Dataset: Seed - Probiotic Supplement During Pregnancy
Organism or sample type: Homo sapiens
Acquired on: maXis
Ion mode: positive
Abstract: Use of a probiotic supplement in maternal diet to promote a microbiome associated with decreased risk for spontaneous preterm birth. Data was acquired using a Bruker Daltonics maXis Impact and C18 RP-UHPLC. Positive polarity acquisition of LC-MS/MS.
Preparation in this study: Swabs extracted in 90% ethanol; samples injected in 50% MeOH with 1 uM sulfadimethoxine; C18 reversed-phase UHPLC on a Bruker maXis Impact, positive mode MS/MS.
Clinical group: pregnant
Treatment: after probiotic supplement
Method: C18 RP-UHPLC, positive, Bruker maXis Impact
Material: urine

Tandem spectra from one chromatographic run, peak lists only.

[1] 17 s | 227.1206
strong: [114.0636]
medium: [142.0834]
weak: [70.0645,86.0694,114.0871,115.0655]

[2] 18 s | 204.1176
strong: [85.0261]
medium: [100.0730,126.0877,144.0979]
weak: [84.0780,86.0295,98.0579,129.0742,145.0455,204.1170]

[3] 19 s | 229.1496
strong: [142.0833,229.1494]
medium: [70.0639,114.0528]
weak: [96.0786,114.0892,116.0684,124.0727,143.0864,170.0780]

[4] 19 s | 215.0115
strong: [70.0639,72.0792]
medium: [84.0788,85.0575,98.0594,107.0589,108.0789,114.0635,116.0680,125.0639,135.0530,138.0492,152.0688,153.0706,171.0707]
weak: [96.0658,109.0725,115.0837,128.0685,156.0653,159.0739,169.1306]

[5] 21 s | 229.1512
strong: [142.0839,229.1509]
medium: [70.0643,114.0534]
weak: [84.0797,96.0791,100.0741,114.0894,116.0689,124.0740,143.0876,170.0785]

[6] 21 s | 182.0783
strong: [91.0530,95.0478,119.0472,123.0418,136.0733]
medium: [107.0475]
weak: [77.0378,92.0565,96.0511,103.0531,109.0619,117.0576,118.0633,120.0512,124.0458,137.0750,147.0408,154.0689,165.0517]

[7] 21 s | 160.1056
strong: [100.0736,160.1057]
medium: [82.0641,83.0471,101.0568,130.0637]
weak: [70.0616,102.0540,143.0807,158.1181]

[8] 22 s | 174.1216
strong: [71.0596,87.0434,174.1214]
medium: [69.0319,86.0588,97.0741,125.0697]
weak: [72.0439,84.0416,88.0454,88.0843,98.0582,100.0760,111.0037,114.0380,143.0810]

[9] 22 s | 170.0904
strong: [100.0746]
medium: [82.0644,110.0698,132.0425,142.0956]
weak: [85.0585,95.0602,96.0661,97.0751,101.0760,104.0485,105.0462,125.0700,152.0079,170.0908]

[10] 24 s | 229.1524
strong: [142.0848,229.1520]
medium: [70.0647,114.0539]
weak: [96.0797,114.0900,116.0692,124.0745,126.0898,143.0882,170.0790]

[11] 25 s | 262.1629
strong: [85.0279]
medium: [114.0647,144.1013,145.0477,262.1624]
weak: [86.0308,99.0431,129.0777,185.0795,204.1214]

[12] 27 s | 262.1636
strong: [85.0283]
medium: [144.1008,145.0494,262.1623]
weak: [70.0297,86.0307,101.0582,103.0376,114.0655,130.0848,137.0599,160.0764,163.0773,185.0807,190.0067,200.1163,203.0895,204.1252,218.1297]

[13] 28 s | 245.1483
strong: [132.0641]
medium: [84.0431,86.0592,86.0954,156.1011,184.0950,230.0977]
weak: [100.0756,110.0358,122.0587,124.0749,125.0690,130.0419,146.1142,148.0379,150.0552,167.0799,175.0267,243.1510]

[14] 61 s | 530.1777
strong: [188.0710]
medium: [146.0605,189.0745,205.0977]
weak: [144.0820,159.0923]

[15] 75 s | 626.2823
strong: [623.0321]
medium: [541.0132,624.0342]
weak: [164.0707,171.0807,286.1421,351.9627,383.1936,384.2031,394.9698,477.9966,559.0341,560.0179,568.7542,617.2824,622.0287,622.9347]

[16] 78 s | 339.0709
strong: [120.0815,163.0400]
medium: [164.0442,164.0696,166.0869]
weak: [99.0543,103.0552,107.0507,118.0622,119.0499,121.0870,127.0510,128.0358,130.0706,146.0611,156.0804,165.0734,167.0893,173.0565,177.1023,188.0675,195.0406]

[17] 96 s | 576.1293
strong: [174.0232,192.0339,210.0446,218.0131,236.0237,254.0341,327.1022,397.0712,415.0810]
medium: [219.0163,228.0549,237.0251,255.0369,272.0437,309.0914,345.1130,353.0828,371.0925,398.0737,416.0856]
weak: [328.1066,358.0589]

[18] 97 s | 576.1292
strong: [174.0230,192.0335,210.0445,218.0126,236.0235,254.0341,327.1021,397.0710,415.0812]
medium: [219.0154,228.0553,237.0262,255.0381,272.0447,309.0912,345.1131,353.0797,371.0935,398.0744,416.0842]
weak: [328.1052,358.0598]

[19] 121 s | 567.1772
strong: [259.0757,277.0870]
medium: [260.0788,278.0882,303.0733,344.1302,479.1953,567.1697]
weak: [188.0383,261.0817,287.1070,288.1087,295.0994,304.0747,311.0578,345.1233,377.1195,395.1252,462.1640,523.1790]

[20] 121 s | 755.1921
strong: [259.0752,277.0866,287.0995,344.1283,567.1768]
medium: [260.0782,278.0895,303.0659,321.0757,339.0869,345.1286,479.1970,491.0766,509.0947,523.1826,568.1796]
weak: [288.1030,309.0810,462.1721,492.0855,524.1954,569.1830]

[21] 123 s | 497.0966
strong: [287.1014]
medium: [232.9861,270.0743,288.1036,309.0837]
weak: [123.0522,130.0518,153.0342,169.0607,191.0400,244.9815,259.0783,265.0907,277.0835,310.0855]

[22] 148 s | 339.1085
strong: [163.0760]
medium: [145.0650,147.0799,162.0557,164.0795]
weak: [91.0533,105.0333,107.0505,117.0713,120.0575,121.1019,137.0925,146.0697,148.0498,165.0865,171.0451,173.0953,303.0831]

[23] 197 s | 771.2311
strong: [221.0795,397.1102]
medium: [181.0872,222.0828,223.0957,398.1155]
weak: [163.0741,169.1251,224.0952,235.1688,312.1214,399.1237,421.1644,425.1835]

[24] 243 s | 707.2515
strong: [199.0216,365.1210,367.1364]
medium: [181.0117,189.0895,191.1048,363.1060,368.1399]
weak: [123.1146,167.1073,187.0746,190.0929,200.0250,327.1452,349.1248,364.1147,366.1228]

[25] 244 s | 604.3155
strong: [138.0550,186.0747,204.0871,259.0944]
medium: [126.0548,139.0557,144.0651,168.0658,271.2074,285.2592,431.2017]
weak: [81.0702,121.1042,135.1162,175.1497,187.0789,199.0256,260.0980,277.1466,309.1351,367.1337,413.1960]

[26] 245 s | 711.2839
strong: [367.1375]
medium: [199.0221,349.1275,365.1199,368.1416]
weak: [114.1286,123.1191,156.1390,160.1372,181.0108,189.0899,191.1032,200.0273,202.1426,287.1289,327.1460,331.1163,350.1253,369.1415]

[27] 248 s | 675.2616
strong: [199.0208,349.1249]
medium: [151.1161,181.0107,328.1209,333.1638,335.1434,336.1230,350.1307,351.1399,352.1480]
weak: [141.0202,159.0277,169.1249,217.0313,269.1888,321.1671,331.1432,353.1557,367.1352,387.1820,673.3604]

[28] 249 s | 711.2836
strong: [199.0220,367.1361]
medium: [181.0110,191.1050,365.1203,368.1408]
weak: [189.0885,200.0254,209.1139,217.0328,366.1232,369.1445,385.1184]

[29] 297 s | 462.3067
strong: [226.2550,268.2644]
medium: [269.2679]
weak: [121.0669,135.1214,198.1873,212.2026,223.1687,227.2576,255.2076,287.1570]

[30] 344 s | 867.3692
strong: [453.1677,454.1727]
medium: [437.1909,455.1661]
weak: [456.1641]

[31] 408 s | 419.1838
strong: [419.1832]
weak: [146.9796,203.0442,221.0558,285.1105,321.1460]

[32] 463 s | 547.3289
strong: [375.1721]
medium: [319.1107,376.1767,431.2341,432.2407,487.2994,509.2795]
weak: [263.0472,320.1135,377.1795,433.2485,488.2996,510.2820]

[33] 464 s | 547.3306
strong: [375.1721,431.2367]
medium: [319.1103,376.1776,432.2433,487.2973,509.2796]
weak: [263.0485,320.1115,377.1760,488.2958,510.2849]

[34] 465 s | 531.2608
strong: [531.2620]
medium: [319.1078,375.1712,376.1772,431.2338]
weak: [320.1190]

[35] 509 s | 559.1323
strong: [559.1309]
weak: [357.0643]

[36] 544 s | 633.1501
strong: [633.1497]
weak: [80.9477,223.0626,224.0657,225.0558,285.0080,287.0071,355.0655,356.0735,357.0680,358.0692,372.1055,373.0989]

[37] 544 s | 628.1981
strong: [223.0652,299.0621,355.0706,356.0709]
medium: [224.0650,225.0432,266.9973,281.0509,285.0121,286.0122,287.0064,297.0825,300.0628,341.0180,342.0201,357.0697,359.0308,371.1022,429.0896]
weak: [207.0316,360.0300,372.1100]

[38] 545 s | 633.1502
strong: [633.1494]
weak: [184.8894,207.0343,223.0656,225.0716,268.0138,283.0476,283.2683,355.0704,357.0683]

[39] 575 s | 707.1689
strong: [707.1691]
weak: [73.0463,149.0457,223.0667,225.0617,281.0513,283.0480,285.0100,298.0892,299.0614,300.0672,301.0612,343.0150,355.0721,356.0697,357.0690,358.0705,359.0327,361.0317,371.0975,373.1003,429.0913]

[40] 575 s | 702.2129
strong: [223.0644,299.0622,355.0702,356.0727]
medium: [224.0663,225.0411,266.9998,281.0539,282.0523,285.0107,286.0076,297.0821,341.0170,357.0685,359.0301,371.1031,429.0897,445.1185,644.0100]
weak: [360.0292,361.0292,430.0889]

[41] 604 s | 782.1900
strong: [782.1896]
medium: [301.0606,355.0686,356.0736,357.0721]
weak: [73.0479,223.0631,224.0623,225.0596,281.0497,282.0499,283.0509,299.0629,300.0677,343.0243,358.0717,360.0331,361.0295,362.0265,372.1018,373.1005,431.0882]

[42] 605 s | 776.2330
strong: [299.0641,355.0699]
medium: [73.0489,149.0463,223.0669,225.0447,267.0010,281.0521,285.0087,297.0826,300.0654,341.0194,356.0697,357.0690,359.0326,371.1027,372.1015,429.0913]
weak: [167.0578,373.1009,415.0371,445.1173]

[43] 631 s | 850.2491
strong: [355.0707,371.1018]
medium: [223.0641,281.0519,285.0110,297.0825,299.0623,300.0646,341.0189,356.0707,357.0682,359.0293,372.1024,373.0988,429.0891,430.0899,445.1207]
weak: [149.0452,225.0444,266.9984,360.0298,446.1223]

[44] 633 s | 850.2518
strong: [355.0705]
medium: [223.0643,267.0008,281.0506,285.0108,299.0616,341.0196,356.0713,357.0675,359.0301,360.0287,371.1025,372.1020,429.0889,430.0900]
weak: [73.0482,149.0449,282.0502,297.0813,300.0639,431.0884,445.1211]

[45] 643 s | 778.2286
strong: [223.0653,355.0710]
medium: [224.0653,225.0461,266.9975,281.0504,285.0092,299.0646,300.0631,341.0186,342.0259,356.0731,357.0709,359.0291,360.0319,371.1005,372.1009,373.1004,429.0901,430.0904,445.1183]
weak: [207.0306]

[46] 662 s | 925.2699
strong: [355.0709,371.1025,429.0890]
medium: [223.0641,281.0520,285.0116,299.0618,341.0184,356.0715,357.0694,359.0286,360.0295,372.1038,373.0977,430.0903,431.0876,445.1213]
weak: [267.0004,297.0849,358.0693,361.0276,446.1196]

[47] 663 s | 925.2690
strong: [355.0707,371.1023]
medium: [223.0645,281.0518,285.0103,299.0628,341.0203,356.0720,357.0695,359.0302,360.0303,372.1036,373.0946,429.0901,430.0932,445.1183]
weak: [149.0457,225.0435,266.9991,297.0815,300.0629,361.0234]

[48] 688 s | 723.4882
strong: [685.4370]
medium: [495.2667,551.3270,607.3943,663.4565,686.4396]
weak: [439.2085,496.2704,552.3340,608.4012,664.4577,687.4416,703.4543]
